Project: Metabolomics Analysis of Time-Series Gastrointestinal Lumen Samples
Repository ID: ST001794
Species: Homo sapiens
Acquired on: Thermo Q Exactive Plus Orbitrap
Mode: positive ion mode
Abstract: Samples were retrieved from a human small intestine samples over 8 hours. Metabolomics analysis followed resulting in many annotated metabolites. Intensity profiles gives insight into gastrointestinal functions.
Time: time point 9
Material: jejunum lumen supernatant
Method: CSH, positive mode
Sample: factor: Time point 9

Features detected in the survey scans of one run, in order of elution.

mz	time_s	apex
159.0272	416	1.4e5
414.8701	416	1.1e5
339.3464	416	1.0e5
196.2197	417	1.1e5
252.0468	417	1.0e5
591.4984	418	6.5e5
854.6725	418	2.4e5
488.8744	418	2.2e5
803.5466	418	2.0e5
217.1057	418	1.8e5
586.5427	418	1.7e5
832.6913	418	1.1e5
214.1502	419	6.3e5
466.8869	419	1.8e5
1012.8241	419	1.6e5
214.1198	419	1.4e5
430.2454	419	1.3e5
159.0272	419	1.3e5
334.2368	419	1.1e5
138.1283	419	1.7e5
158.0191	419	1.0e5
638.5200	420	4.7e5
687.6683	420	1.3e5
196.1621	420	1.0e5
582.5524	420	3.4e5
1217.0707	420	3.1e5
646.6248	420	2.3e5
180.1602	420	1.5e5
701.6842	421	1.9e5
214.9535	421	1.2e5
690.5324	421	1.1e5
1222.0995	421	1.0e5
158.0354	421	1.6e5
142.0043	421	3.7e5
1212.0391	421	3.5e5
196.1805	421	1.9e5
198.1968	421	1.4e5
178.1234	421	1.2e5
645.6216	422	6.4e5
696.6516	422	4.6e5
685.5018	422	3.5e5
682.6372	422	3.2e5
313.2751	422	2.7e5
1007.7942	422	2.6e5
449.3392	422	2.3e5
642.5965	422	1.7e5
750.5608	422	1.5e5
220.0519	422	2.0e5
1243.0826	422	1.5e5
1238.0545	423	3.8e5
1033.8098	423	2.0e5
596.5999	423	2.8e5
180.1601	423	1.4e5
764.5776	423	1.1e5
779.5047	424	2.6e5
138.0919	424	1.3e5
213.2283	424	1.2e5
350.2555	424	2.7e5
341.3178	425	2.2e5
915.4810	425	2.0e5
780.5090	425	2.0e5
297.2631	425	1.8e5
142.1596	425	1.6e5
159.8955	425	1.5e5
663.4571	425	1.3e5
302.3069	425	1.1e5
159.6406	426	6.0e5
652.5904	426	3.7e5
701.4889	426	3.6e5
159.6448	426	3.6e5
160.8794	426	2.7e5
159.8914	426	2.5e5
166.6485	426	1.7e5
214.0646	426	1.5e5
1034.8132	426	1.5e5
638.2830	426	1.4e5
680.6231	426	3.7e5
679.6010	426	1.9e5
209.2020	426	1.8e5
283.2645	427	3.5e5
669.6156	427	2.9e5
593.6200	427	2.8e5
847.4928	427	2.3e5
160.8835	427	1.6e5
401.3753	427	1.2e5
268.2281	427	1.1e5
308.2082	427	1.0e5
606.5473	427	1.0e5
236.1685	427	3.3e5
494.4132	427	3.2e5
343.3333	427	3.1e5
594.5843	427	3.1e5
383.3649	427	2.7e5
570.5446	427	2.5e5
214.0680	427	1.9e5
564.5826	427	1.8e5
385.3805	427	1.6e5
837.4650	427	1.6e5
397.3805	427	1.6e5
642.5864	427	1.4e5
359.3285	427	1.4e5
635.6671	427	1.4e5
728.5035	427	1.3e5
703.4880	427	1.3e5
274.2753	428	3.6e5
428.4268	428	1.4e5
259.1484	428	4.8e5
142.0043	428	3.6e5
465.3787	428	3.1e5
142.9968	428	2.9e5
411.4001	428	2.2e5
436.3289	429	2.0e5
616.5666	429	1.4e5
281.2682	429	1.2e5
416.3751	429	1.0e5
422.3282	429	1.7e5
294.2440	429	1.6e5
922.7730	430	1.4e5
215.1058	430	1.2e5
140.9978	430	1.1e5
158.0198	430	1.2e5
534.4539	430	1.2e5
196.2203	430	1.1e5
153.1392	432	2.2e5
669.5457	432	2.2e5
288.9233	432	5.3e5
927.7300	432	2.3e5
278.8945	433	1.7e5
214.1131	433	2.4e5
198.1967	433	1.2e5
214.1215	433	1.0e5
837.6660	434	4.4e5
214.1511	434	4.2e5
796.6697	434	1.1e5
814.6806	435	2.9e5
698.2575	437	1.9e5
398.8993	437	1.5e5
196.1193	437	1.2e5
214.1062	438	4.6e5
214.0680	438	1.6e5
214.1201	438	1.1e5
868.6891	439	6.1e5
846.7065	439	2.2e5
294.2440	439	1.6e5
213.2286	439	2.1e5
214.9575	439	2.0e5
214.0748	440	5.9e5
159.0273	440	1.1e5
593.6005	440	4.7e5
214.1096	440	2.5e5
666.5697	440	2.2e5
680.7053	440	2.0e5
198.1969	440	1.4e5
227.2074	440	1.1e5
140.9978	440	1.1e5
694.7213	441	2.0e5
529.4637	441	2.4e5
647.5039	441	1.7e5
694.6011	441	1.6e5
214.0366	441	4.1e5
671.5257	441	3.0e5
615.5823	441	2.6e5
638.6588	441	2.0e5
631.5301	442	7.1e5
782.6476	442	1.4e5
159.0272	442	1.3e5
416.3751	442	1.0e5
626.5748	443	1.8e5
214.1165	443	1.6e5
214.1131	443	1.5e5
214.0611	443	1.3e5
702.8663	443	1.0e5
214.0716	443	2.7e5
196.1623	443	1.8e5
810.6787	443	1.3e5
214.1507	444	6.0e5
214.0359	444	5.2e5
788.6072	444	4.1e5
220.9352	444	2.6e5
657.5455	445	1.8e5
180.1027	445	1.5e5
871.5773	446	6.7e5
787.6033	446	6.7e5
214.0295	446	3.3e5
820.6674	446	1.8e5
140.0688	446	1.3e5
893.5584	446	1.1e5
196.1807	446	1.6e5
218.1523	447	1.3e5
142.0044	447	4.1e5
195.1867	447	1.2e5
524.8456	447	1.2e5
214.0646	447	1.5e5
608.5997	447	1.3e5
140.9973	447	1.1e5
630.5823	448	1.6e5
198.1776	448	3.3e5
631.5856	448	1.3e5
626.3513	448	1.2e5
158.0202	449	1.1e5
